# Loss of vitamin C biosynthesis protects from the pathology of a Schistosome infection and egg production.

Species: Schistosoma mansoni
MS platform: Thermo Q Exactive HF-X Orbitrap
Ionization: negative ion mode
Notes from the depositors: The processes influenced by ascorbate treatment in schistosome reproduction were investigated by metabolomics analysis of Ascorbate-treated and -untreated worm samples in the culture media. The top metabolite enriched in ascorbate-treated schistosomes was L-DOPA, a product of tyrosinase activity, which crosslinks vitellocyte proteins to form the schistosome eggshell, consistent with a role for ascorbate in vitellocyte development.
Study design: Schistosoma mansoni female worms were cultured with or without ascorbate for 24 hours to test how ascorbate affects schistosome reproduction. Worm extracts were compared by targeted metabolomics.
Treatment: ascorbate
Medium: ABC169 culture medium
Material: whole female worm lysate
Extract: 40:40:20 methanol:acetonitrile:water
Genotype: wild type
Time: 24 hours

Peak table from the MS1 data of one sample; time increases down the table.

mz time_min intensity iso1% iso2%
539.138 8.63 2.1e6 18 36
258.038 8.63 1.7e6 - -
179.061 8.63 1.7e6 17 21
179.051 8.63 1.4e6 - -
179.052 8.63 1.3e6 - -
165.058 8.63 1.2e6 - -
179.050 8.63 9.7e5 - -
113.024 8.63 7.7e5 - -
260.023 8.63 6.4e5 - -
159.030 8.63 5.9e5 - -
221.012 8.63 5.7e5 - -
97.029 8.63 5.5e5 - -
111.009 8.63 5.4e5 - -
237.092 8.63 4.9e5 - -
171.041 8.63 4.6e5 - -
691.212 8.63 4.6e5 29 -
179.063 8.63 4.0e5 - -
225.406 8.63 3.7e5 - -
179.047 8.63 3.7e5 - -
555.154 8.63 3.0e5 - -
83.014 8.63 2.7e5 - -
71.014 8.63 2.7e5 - -
77.040 8.63 2.5e5 - -
436.157 8.63 2.0e5 - -
284.029 8.63 1.8e5 - -
261.092 8.63 1.7e5 - -
285.271 8.63 1.5e5 - -
170.057 8.63 1.4e5 - -
77.882 8.63 1.2e5 - -
147.947 8.63 1.1e5 - -
141.019 8.65 1.5e6 12 -
99.009 8.65 1.4e6 - -
179.060 8.65 1.2e6 - -
359.120 8.65 8.1e5 - -
261.059 8.65 7.4e5 - -
74.025 8.65 6.9e5 - -
425.130 8.65 5.7e5 28 -
179.062 8.65 5.1e5 - -
260.125 8.65 4.4e5 - -
85.030 8.65 3.6e5 - -
